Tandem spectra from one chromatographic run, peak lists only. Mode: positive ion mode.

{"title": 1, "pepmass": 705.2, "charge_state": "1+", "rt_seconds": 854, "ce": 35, "mass_to_charge": [311.3,339.3,351.3,353.1,363.2,512.9,640.6,686.3,687.1,688.2], "relInt": [18,16,28,36,23,100,47,45,36,16]}

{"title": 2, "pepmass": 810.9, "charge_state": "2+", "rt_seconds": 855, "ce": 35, "mass_to_charge": [666.2,680.1,681.1,722.6,736.6,737.6,788.2,1164.6,1165.6,1221.6], "relInt": [16,58,15,17,100,15,18,21,14,9]}

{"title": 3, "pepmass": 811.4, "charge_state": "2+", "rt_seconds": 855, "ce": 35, "mass_to_charge": [666.1,680.0,680.9,722.8,736.7,737.6,787.9,1164.6,1165.6,1221.6], "relInt": [15,65,9,13,100,23,9,18,11,9]}

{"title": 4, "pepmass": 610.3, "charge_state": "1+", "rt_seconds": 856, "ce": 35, "mass_to_charge": [195.2,365.4,368.2,397.3,398.3,436.2,448.3,449.4,577.3,578.3], "relInt": [16,14,9,100,28,17,98,24,21,9]}

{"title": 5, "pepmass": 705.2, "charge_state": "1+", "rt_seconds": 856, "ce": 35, "mass_to_charge": [249.2,267.0,339.1,353.1,363.0,486.7,513.2,608.7,686.4,687.6], "relInt": [23,21,72,28,49,23,100,18,27,24]}

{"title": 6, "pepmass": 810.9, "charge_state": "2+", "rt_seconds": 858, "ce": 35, "mass_to_charge": [666.1,680.2,722.9,736.7,737.6,788.2,793.6,1065.5,1164.6,1165.5], "relInt": [15,60,17,100,18,17,9,9,17,11]}

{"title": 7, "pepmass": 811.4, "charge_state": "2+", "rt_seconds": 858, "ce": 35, "mass_to_charge": [665.9,666.5,679.8,680.6,722.6,736.6,737.6,788.2,1164.6,1165.7], "relInt": [12,10,34,26,12,100,23,13,20,11]}

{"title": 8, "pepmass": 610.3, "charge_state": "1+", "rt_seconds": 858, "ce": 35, "mass_to_charge": [195.2,365.2,368.2,397.3,398.3,436.2,448.3,449.3,577.4,578.3], "relInt": [16,14,9,90,25,14,100,21,27,9]}

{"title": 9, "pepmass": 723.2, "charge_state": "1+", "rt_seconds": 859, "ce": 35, "mass_to_charge": [307.0,335.2,339.2,353.2,513.1,548.7,576.5,642.0,687.2,705.2], "relInt": [20,17,27,91,100,10,10,11,16,35]}

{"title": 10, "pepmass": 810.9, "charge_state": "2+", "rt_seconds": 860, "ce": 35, "mass_to_charge": [666.1,680.1,681.1,722.6,736.4,737.1,788.1,1164.6,1165.6,1221.6], "relInt": [26,89,24,27,100,77,27,36,20,15]}

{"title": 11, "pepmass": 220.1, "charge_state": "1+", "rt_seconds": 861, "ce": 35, "mass_to_charge": [90.1,116.1,174.2,184.2,185.2,202.1,203.2], "relInt": [47,6,6,29,3,100,13]}

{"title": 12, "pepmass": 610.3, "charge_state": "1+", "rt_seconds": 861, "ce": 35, "mass_to_charge": [195.1,236.3,365.3,368.2,397.3,398.3,436.2,448.3,449.3,577.4], "relInt": [13,9,12,11,100,22,14,98,26,22]}

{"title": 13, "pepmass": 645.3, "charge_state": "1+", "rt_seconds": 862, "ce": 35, "mass_to_charge": [262.1,470.4,471.4,487.4,592.4,609.4,610.4,627.5,628.4,629.4], "relInt": [29,91,20,12,10,33,11,100,69,18]}

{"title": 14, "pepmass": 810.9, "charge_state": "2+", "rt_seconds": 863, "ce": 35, "mass_to_charge": [666.1,680.1,681.1,722.7,736.4,737.1,788.1,1065.5,1164.5,1165.5], "relInt": [28,100,24,27,97,97,31,15,28,16]}

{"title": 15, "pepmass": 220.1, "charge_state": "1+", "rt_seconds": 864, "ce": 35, "mass_to_charge": [72.1,90.0,116.0,174.3,184.1,185.2,202.1,203.2], "relInt": [3,44,5,5,33,4,100,10]}

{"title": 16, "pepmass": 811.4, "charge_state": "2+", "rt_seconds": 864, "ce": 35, "mass_to_charge": [666.1,679.8,680.6,722.7,736.6,737.5,788.2,1065.5,1164.6,1165.5], "relInt": [17,31,37,14,100,18,16,9,16,10]}

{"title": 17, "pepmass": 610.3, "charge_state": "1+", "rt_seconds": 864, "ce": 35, "mass_to_charge": [195.2,236.2,365.3,368.1,397.3,398.4,436.2,448.3,449.4,577.3], "relInt": [15,9,14,14,98,30,11,100,25,28]}

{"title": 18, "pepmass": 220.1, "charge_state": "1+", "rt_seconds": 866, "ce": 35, "mass_to_charge": [90.0,116.1,174.1,184.1,185.1,202.1,203.2], "relInt": [40,5,5,29,4,100,9]}

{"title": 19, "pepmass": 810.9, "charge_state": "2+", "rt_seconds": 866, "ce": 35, "mass_to_charge": [666.2,680.1,680.9,722.7,736.3,737.1,787.8,788.6,1164.5,1165.7], "relInt": [27,97,16,31,98,100,17,17,29,21]}

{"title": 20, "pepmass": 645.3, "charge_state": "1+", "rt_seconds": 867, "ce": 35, "mass_to_charge": [262.1,453.4,470.3,471.4,591.4,609.4,610.4,627.4,628.4,629.5], "relInt": [28,14,81,27,11,26,16,100,61,14]}

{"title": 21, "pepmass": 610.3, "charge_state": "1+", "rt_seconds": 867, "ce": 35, "mass_to_charge": [195.2,236.3,365.3,368.2,397.3,398.4,436.3,448.3,449.3,577.3], "relInt": [16,7,12,11,100,27,14,92,24,23]}

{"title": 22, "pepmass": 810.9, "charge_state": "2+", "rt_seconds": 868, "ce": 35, "mass_to_charge": [665.9,680.1,681.0,722.6,736.7,737.6,788.1,1164.7,1165.7,1221.7], "relInt": [13,55,12,11,100,21,12,20,11,9]}

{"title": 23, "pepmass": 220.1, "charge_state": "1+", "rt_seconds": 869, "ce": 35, "mass_to_charge": [72.0,90.0,116.1,174.2,184.1,202.1,203.3], "relInt": [3,46,5,6,29,100,11]}

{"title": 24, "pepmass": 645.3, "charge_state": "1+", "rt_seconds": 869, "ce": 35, "mass_to_charge": [317.3,353.2,453.4,470.3,471.4,487.4,609.3,610.3,627.3,628.4], "relInt": [10,15,14,72,22,12,39,10,100,67]}

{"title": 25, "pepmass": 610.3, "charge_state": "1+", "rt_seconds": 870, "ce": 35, "mass_to_charge": [195.2,236.2,365.2,397.2,398.3,436.2,448.2,449.3,577.3,578.4], "relInt": [15,8,11,100,22,15,92,24,21,8]}

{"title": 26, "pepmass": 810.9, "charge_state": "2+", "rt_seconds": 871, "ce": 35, "mass_to_charge": [665.8,680.1,681.2,722.6,736.6,737.5,788.2,1164.5,1165.6,1221.6], "relInt": [8,54,10,18,100,22,14,18,11,9]}

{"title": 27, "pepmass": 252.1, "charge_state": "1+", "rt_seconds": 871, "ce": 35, "mass_to_charge": [89.1,114.0,115.1,163.1,192.2,234.1,235.2], "relInt": [13,6,3,8,7,100,15]}

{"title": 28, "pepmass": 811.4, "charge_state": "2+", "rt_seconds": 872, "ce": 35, "mass_to_charge": [666.2,680.1,722.4,727.6,736.6,737.7,788.2,1065.5,1164.5,1165.5], "relInt": [12,50,11,7,100,17,13,7,16,10]}

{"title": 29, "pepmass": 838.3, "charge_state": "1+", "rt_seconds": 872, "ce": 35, "mass_to_charge": [321.3,339.2,496.3,514.2,515.4,627.4,628.4,663.2,819.4,820.2], "relInt": [24,55,23,100,24,37,15,20,43,16]}

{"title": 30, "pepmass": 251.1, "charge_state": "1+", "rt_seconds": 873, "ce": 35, "mass_to_charge": [89.1,114.1,115.1,163.1,192.1,234.2,235.3], "relInt": [15,6,3,9,6,100,13]}

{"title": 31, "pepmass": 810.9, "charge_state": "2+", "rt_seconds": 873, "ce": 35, "mass_to_charge": [666.2,680.1,722.6,736.4,737.0,788.2,1065.6,1164.6,1165.6,1221.6], "relInt": [33,99,23,99,100,31,14,30,16,16]}

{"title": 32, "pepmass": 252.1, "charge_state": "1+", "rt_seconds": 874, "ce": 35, "mass_to_charge": [89.0,114.1,115.1,163.1,192.2,234.2,235.2], "relInt": [12,6,4,9,7,100,15]}

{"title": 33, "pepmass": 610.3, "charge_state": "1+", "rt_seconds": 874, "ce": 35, "mass_to_charge": [195.1,236.2,365.2,368.4,397.2,398.3,436.3,448.3,449.3,577.4], "relInt": [17,7,13,8,100,25,11,99,29,23]}

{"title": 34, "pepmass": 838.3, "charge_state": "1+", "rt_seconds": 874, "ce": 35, "mass_to_charge": [321.1,339.2,452.2,514.2,515.3,627.2,811.3,819.2,820.3,820.9], "relInt": [29,16,19,100,30,57,17,92,59,32]}

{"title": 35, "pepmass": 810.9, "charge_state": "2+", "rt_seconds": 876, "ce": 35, "mass_to_charge": [666.1,679.9,680.6,722.4,736.7,737.6,788.1,1164.6,1165.6,1221.7], "relInt": [15,40,32,13,100,17,14,21,12,10]}

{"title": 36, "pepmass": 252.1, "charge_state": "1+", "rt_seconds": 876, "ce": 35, "mass_to_charge": [89.1,114.0,115.2,163.0,192.3,234.1,235.2], "relInt": [11,5,3,8,7,100,14]}

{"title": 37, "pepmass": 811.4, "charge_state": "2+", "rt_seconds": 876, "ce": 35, "mass_to_charge": [666.2,680.2,681.1,723.2,736.6,737.6,787.9,788.7,1164.7,1165.6], "relInt": [13,52,13,9,100,20,11,9,18,10]}

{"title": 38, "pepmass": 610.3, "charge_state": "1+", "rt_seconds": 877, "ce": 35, "mass_to_charge": [195.2,236.2,365.4,368.2,397.3,398.3,436.1,448.3,449.3,577.4], "relInt": [14,9,11,11,100,24,14,99,23,27]}

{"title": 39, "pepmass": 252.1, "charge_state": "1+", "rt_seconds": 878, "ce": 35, "mass_to_charge": [89.0,114.0,163.1,192.1,234.2,235.1], "relInt": [13,6,9,6,100,16]}

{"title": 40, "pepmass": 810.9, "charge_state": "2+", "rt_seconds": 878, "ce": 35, "mass_to_charge": [666.2,680.1,681.0,723.1,736.6,737.6,788.6,1065.6,1164.6,1165.7], "relInt": [20,70,12,10,100,19,13,11,19,12]}

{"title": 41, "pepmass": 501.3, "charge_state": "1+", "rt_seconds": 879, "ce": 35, "mass_to_charge": [234.3,251.2], "relInt": [10,100]}

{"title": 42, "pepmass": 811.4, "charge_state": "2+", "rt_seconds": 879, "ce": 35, "mass_to_charge": [666.2,680.1,681.1,722.6,736.4,737.1,788.2,1164.5,1165.6,1221.7], "relInt": [29,99,18,28,90,100,34,34,21,18]}

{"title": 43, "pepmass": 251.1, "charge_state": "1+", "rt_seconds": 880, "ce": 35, "mass_to_charge": [89.1,114.1,163.1,192.2,234.1,235.3], "relInt": [13,6,8,8,100,14]}

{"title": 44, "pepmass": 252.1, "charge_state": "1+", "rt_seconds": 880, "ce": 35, "mass_to_charge": [89.1,114.0,115.1,163.2,192.2,234.2,235.1], "relInt": [14,5,3,10,9,100,12]}

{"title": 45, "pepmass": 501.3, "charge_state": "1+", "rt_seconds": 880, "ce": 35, "mass_to_charge": [234.2,251.1], "relInt": [8,100]}

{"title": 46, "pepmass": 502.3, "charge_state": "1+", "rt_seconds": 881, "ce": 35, "mass_to_charge": [234.2,251.2,252.2], "relInt": [7,100,9]}

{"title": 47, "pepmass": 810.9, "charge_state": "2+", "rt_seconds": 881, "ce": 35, "mass_to_charge": [666.1,680.1,681.1,722.6,736.4,737.1,788.2,1164.5,1165.6,1221.7], "relInt": [25,100,18,23,83,84,20,31,18,13]}

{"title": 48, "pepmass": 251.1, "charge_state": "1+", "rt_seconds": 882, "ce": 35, "mass_to_charge": [89.2,114.2,115.2,163.0,192.2,234.1,235.2], "relInt": [14,5,4,9,7,100,14]}

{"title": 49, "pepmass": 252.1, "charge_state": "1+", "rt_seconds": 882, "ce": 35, "mass_to_charge": [89.1,114.1,163.1,192.2,234.2,235.2], "relInt": [13,5,8,7,100,17]}

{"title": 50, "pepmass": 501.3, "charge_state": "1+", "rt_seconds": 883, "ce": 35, "mass_to_charge": [234.2,251.2], "relInt": [8,100]}

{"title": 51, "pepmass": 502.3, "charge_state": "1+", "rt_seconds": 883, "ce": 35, "mass_to_charge": [234.2,251.2,252.2], "relInt": [7,100,10]}

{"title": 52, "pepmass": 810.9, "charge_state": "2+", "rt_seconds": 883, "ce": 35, "mass_to_charge": [666.1,680.1,722.7,736.4,737.1,787.9,788.5,1065.5,1164.6,1165.6], "relInt": [34,100,31,93,82,17,17,14,25,20]}

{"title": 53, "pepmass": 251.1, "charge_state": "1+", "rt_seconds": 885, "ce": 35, "mass_to_charge": [89.1,114.1,115.1,163.1,192.1,234.2,235.2], "relInt": [13,6,3,7,6,100,14]}

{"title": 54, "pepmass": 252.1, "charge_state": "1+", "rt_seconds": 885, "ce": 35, "mass_to_charge": [89.0,114.1,115.1,163.1,192.1,234.2,235.1], "relInt": [13,5,3,9,7,100,15]}

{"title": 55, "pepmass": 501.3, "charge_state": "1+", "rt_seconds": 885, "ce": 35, "mass_to_charge": [163.0,234.2,251.2,252.3,470.3,482.3,484.5], "relInt": [6,7,100,4,6,5,3]}

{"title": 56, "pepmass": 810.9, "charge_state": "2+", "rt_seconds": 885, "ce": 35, "mass_to_charge": [666.1,680.1,681.1,722.6,736.6,737.6,788.1,1164.6,1165.6,1221.7], "relInt": [18,55,11,14,100,20,17,18,16,9]}

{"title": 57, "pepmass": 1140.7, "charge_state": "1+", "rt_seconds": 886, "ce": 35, "mass_to_charge": [1010.6,1054.8,1081.6,1082.7,1083.7,1084.7,1121.7,1122.6,1123.8,1124.8], "relInt": [4,4,100,53,20,7,32,22,10,4]}

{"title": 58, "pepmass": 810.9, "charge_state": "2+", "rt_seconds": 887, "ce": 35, "mass_to_charge": [666.1,680.1,722.7,736.4,737.0,737.7,788.2,1065.5,1164.6,1165.7], "relInt": [29,82,28,100,90,19,35,16,33,20]}

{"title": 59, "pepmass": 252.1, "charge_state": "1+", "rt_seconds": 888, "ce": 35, "mass_to_charge": [89.0,114.0,115.0,163.1,192.2,234.2,235.2], "relInt": [13,5,3,7,6,100,13]}

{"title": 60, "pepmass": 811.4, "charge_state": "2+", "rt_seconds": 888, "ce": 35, "mass_to_charge": [666.1,680.1,681.1,722.7,736.7,737.6,788.1,1164.6,1165.6,1221.6], "relInt": [16,52,13,17,100,16,21,18,10,11]}

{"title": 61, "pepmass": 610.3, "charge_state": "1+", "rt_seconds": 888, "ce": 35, "mass_to_charge": [195.2,365.3,368.3,396.6,397.3,398.3,436.3,448.3,449.3,577.3], "relInt": [17,13,11,10,86,25,13,100,21,21]}

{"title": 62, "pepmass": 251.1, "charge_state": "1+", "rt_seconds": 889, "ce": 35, "mass_to_charge": [89.1,114.0,163.1,192.2,234.2,235.2], "relInt": [12,5,7,8,100,13]}

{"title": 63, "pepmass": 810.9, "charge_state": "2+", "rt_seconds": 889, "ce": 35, "mass_to_charge": [666.1,679.9,680.7,722.6,736.6,737.5,788.1,793.1,1164.5,1165.6], "relInt": [19,34,37,13,100,14,19,10,19,13]}

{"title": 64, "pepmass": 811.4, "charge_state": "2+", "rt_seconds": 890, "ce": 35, "mass_to_charge": [666.2,680.1,681.1,722.7,736.4,737.1,787.9,788.7,1164.6,1165.6], "relInt": [29,100,17,23,84,99,17,17,30,17]}

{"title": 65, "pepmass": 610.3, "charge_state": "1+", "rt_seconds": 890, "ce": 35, "mass_to_charge": [195.1,236.2,365.4,368.2,397.3,398.3,436.2,448.3,449.3,577.4], "relInt": [18,9,13,12,95,22,15,100,20,23]}

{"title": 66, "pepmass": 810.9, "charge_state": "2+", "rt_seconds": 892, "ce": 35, "mass_to_charge": [666.1,680.1,681.0,723.0,736.6,737.6,788.2,793.7,1164.5,1165.6], "relInt": [21,54,13,7,100,21,20,7,19,12]}

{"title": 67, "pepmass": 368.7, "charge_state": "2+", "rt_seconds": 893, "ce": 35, "mass_to_charge": [315.9,351.3,360.4,361.4], "relInt": [4,7,100,7]}

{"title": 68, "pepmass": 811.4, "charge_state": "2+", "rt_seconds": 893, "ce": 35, "mass_to_charge": [666.1,679.8,680.6,722.7,736.6,737.5,738.2,788.1,1164.6,1165.6], "relInt": [15,31,35,12,100,17,10,16,20,10]}

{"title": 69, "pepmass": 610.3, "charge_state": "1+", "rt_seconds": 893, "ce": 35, "mass_to_charge": [195.1,365.2,368.3,397.2,398.3,436.2,448.3,449.3,577.3,578.3], "relInt": [14,14,10,100,25,13,98,26,24,10]}

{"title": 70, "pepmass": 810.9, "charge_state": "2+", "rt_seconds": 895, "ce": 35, "mass_to_charge": [666.0,680.1,681.1,722.4,723.3,736.6,737.5,788.1,1164.6,1165.6], "relInt": [16,63,11,11,10,100,20,16,19,12]}

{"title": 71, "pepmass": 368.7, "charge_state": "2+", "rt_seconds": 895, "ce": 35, "mass_to_charge": [315.9,351.4,360.2,360.8,361.5,648.4], "relInt": [4,8,100,34,8,4]}

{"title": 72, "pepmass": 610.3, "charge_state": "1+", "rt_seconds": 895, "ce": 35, "mass_to_charge": [195.1,365.4,368.3,397.3,398.3,436.2,448.3,449.3,577.3,578.3], "relInt": [17,10,9,100,25,11,89,25,26,9]}

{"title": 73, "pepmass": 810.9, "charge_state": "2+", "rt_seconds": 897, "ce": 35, "mass_to_charge": [666.1,679.9,680.5,723.2,736.6,737.7,788.2,793.3,1164.5,1165.6], "relInt": [18,39,43,10,100,20,12,12,20,13]}

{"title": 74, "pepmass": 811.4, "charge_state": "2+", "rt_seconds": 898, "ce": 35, "mass_to_charge": [666.2,680.1,681.0,722.6,736.6,737.4,788.2,793.3,1164.6,1165.5], "relInt": [16,51,13,10,100,21,17,10,17,12]}

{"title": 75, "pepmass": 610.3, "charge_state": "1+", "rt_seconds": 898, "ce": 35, "mass_to_charge": [195.1,365.3,368.3,397.2,398.3,436.3,448.3,449.3,577.3,578.4], "relInt": [18,17,10,100,25,13,97,24,24,9]}

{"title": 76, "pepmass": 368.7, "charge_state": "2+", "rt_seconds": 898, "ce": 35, "mass_to_charge": [315.9,351.5,360.2,360.9,648.3], "relInt": [5,7,100,40,3]}

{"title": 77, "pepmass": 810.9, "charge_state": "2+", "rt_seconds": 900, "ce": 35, "mass_to_charge": [665.9,666.6,680.1,681.1,722.4,736.6,737.6,788.2,1164.6,1165.6], "relInt": [11,11,66,11,14,100,20,16,21,9]}

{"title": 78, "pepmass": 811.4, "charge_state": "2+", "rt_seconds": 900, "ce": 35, "mass_to_charge": [666.2,679.8,680.7,722.5,736.6,737.6,788.1,1164.5,1165.7,1221.7], "relInt": [15,28,39,16,100,24,14,13,13,10]}

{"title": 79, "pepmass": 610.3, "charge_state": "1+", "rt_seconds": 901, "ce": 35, "mass_to_charge": [195.0,365.2,368.2,396.6,397.3,398.3,436.3,448.3,449.3,577.2], "relInt": [17,12,12,12,97,24,12,100,24,27]}

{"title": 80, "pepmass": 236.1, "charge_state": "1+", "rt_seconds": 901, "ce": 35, "mass_to_charge": [72.0,86.1,89.2,114.1,115.2,147.1,176.2,218.1,219.2], "relInt": [7,16,10,7,7,16,7,100,13]}

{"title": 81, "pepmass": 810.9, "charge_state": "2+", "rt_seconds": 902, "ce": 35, "mass_to_charge": [666.0,680.1,681.0,722.4,736.6,737.6,788.6,793.5,1164.6,1165.6], "relInt": [13,65,16,11,100,26,11,9,19,13]}

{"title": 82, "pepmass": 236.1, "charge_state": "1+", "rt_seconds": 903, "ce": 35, "mass_to_charge": [72.1,86.0,89.1,114.0,115.1,147.2,176.1,218.2,219.2], "relInt": [6,13,10,8,6,18,9,100,17]}

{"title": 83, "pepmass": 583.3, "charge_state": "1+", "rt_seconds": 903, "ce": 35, "mass_to_charge": [468.4,470.3,471.3,521.3,539.3,540.3], "relInt": [3,10,3,3,100,28]}

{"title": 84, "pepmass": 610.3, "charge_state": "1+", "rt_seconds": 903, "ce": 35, "mass_to_charge": [195.2,365.1,368.3,396.6,397.3,398.3,436.2,448.3,449.3,577.3], "relInt": [17,13,10,8,93,25,14,100,24,25]}

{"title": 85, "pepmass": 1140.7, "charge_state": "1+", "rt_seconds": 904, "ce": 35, "mass_to_charge": [1010.5,1011.6,1053.8,1081.6,1082.7,1083.6,1084.7,1121.6,1122.7,1123.8], "relInt": [4,4,4,100,57,22,10,44,22,7]}

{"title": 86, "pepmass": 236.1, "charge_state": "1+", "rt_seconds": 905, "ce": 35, "mass_to_charge": [72.1,86.1,89.2,114.1,115.2,147.2,176.2,218.1,219.1], "relInt": [7,6,11,7,6,18,5,100,15]}

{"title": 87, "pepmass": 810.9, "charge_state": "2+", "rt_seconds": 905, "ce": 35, "mass_to_charge": [665.8,666.6,680.0,681.1,722.6,736.6,737.6,788.2,1164.6,1165.6], "relInt": [9,13,64,11,17,100,22,19,21,13]}

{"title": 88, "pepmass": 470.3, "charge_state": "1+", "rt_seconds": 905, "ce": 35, "mass_to_charge": [218.2,235.2,236.2], "relInt": [5,100,6]}

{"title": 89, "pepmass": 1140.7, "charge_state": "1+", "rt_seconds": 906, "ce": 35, "mass_to_charge": [1010.6,1053.6,1081.6,1082.6,1083.7,1084.7,1111.8,1121.7,1122.8,1123.8], "relInt": [5,4,100,56,27,7,4,50,25,11]}

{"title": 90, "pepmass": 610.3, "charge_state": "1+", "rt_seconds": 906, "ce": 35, "mass_to_charge": [195.2,236.3,365.2,397.2,398.4,436.3,448.2,449.3,577.3,578.3], "relInt": [14,11,14,100,28,13,96,25,23,9]}

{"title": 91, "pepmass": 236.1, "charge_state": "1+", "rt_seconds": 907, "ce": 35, "mass_to_charge": [72.1,86.2,89.1,114.1,115.1,147.2,176.3,218.1,219.2], "relInt": [7,5,8,6,6,17,8,100,16]}

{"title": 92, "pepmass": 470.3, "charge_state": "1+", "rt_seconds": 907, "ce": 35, "mass_to_charge": [218.2,235.2,236.2], "relInt": [5,100,6]}

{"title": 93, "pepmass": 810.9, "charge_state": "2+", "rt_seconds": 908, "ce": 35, "mass_to_charge": [666.1,680.1,681.0,722.7,736.6,737.6,788.1,1065.5,1164.6,1165.6], "relInt": [18,63,9,18,100,18,13,9,21,11]}

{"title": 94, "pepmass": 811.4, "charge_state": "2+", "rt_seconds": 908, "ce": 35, "mass_to_charge": [666.2,680.1,681.1,722.7,736.4,737.1,788.2,793.8,1164.6,1165.6], "relInt": [20,83,19,24,100,85,26,18,27,20]}

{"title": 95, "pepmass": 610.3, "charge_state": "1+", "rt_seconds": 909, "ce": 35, "mass_to_charge": [195.1,365.2,368.3,397.2,398.3,436.2,448.3,449.3,577.2,578.4], "relInt": [15,11,10,100,24,14,92,21,27,7]}

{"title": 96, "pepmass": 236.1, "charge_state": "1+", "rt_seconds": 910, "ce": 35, "mass_to_charge": [72.1,86.1,89.1,114.1,115.2,147.0,176.1,218.2,219.2], "relInt": [6,12,9,7,5,18,6,100,12]}

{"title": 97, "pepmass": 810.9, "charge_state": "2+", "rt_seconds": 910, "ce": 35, "mass_to_charge": [666.1,680.1,681.0,722.6,736.3,737.1,788.5,1164.6,1165.6,1221.6], "relInt": [27,90,20,18,100,98,23,26,18,18]}

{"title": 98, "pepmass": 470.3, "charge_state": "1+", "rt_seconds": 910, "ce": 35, "mass_to_charge": [218.3,235.2,236.2,461.0,462.0], "relInt": [5,100,14,5,7]}

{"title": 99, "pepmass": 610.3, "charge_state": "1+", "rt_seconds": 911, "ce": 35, "mass_to_charge": [195.1,365.2,368.3,396.6,397.3,398.3,436.3,448.3,449.3,577.3], "relInt": [18,12,12,13,96,26,12,100,22,23]}

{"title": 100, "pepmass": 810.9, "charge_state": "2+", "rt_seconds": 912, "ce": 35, "mass_to_charge": [666.1,680.1,681.1,723.2,736.7,737.6,787.9,1164.6,1165.6,1221.6], "relInt": [17,63,13,12,100,14,9,16,10,10]}

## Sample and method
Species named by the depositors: Solanum melongena
Acquired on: LTQ-FT (Thermo Fisher Scientific)
Run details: tissue: peel of fruit; organism: Solanum melongena; cultivar: Senryounigou
Study: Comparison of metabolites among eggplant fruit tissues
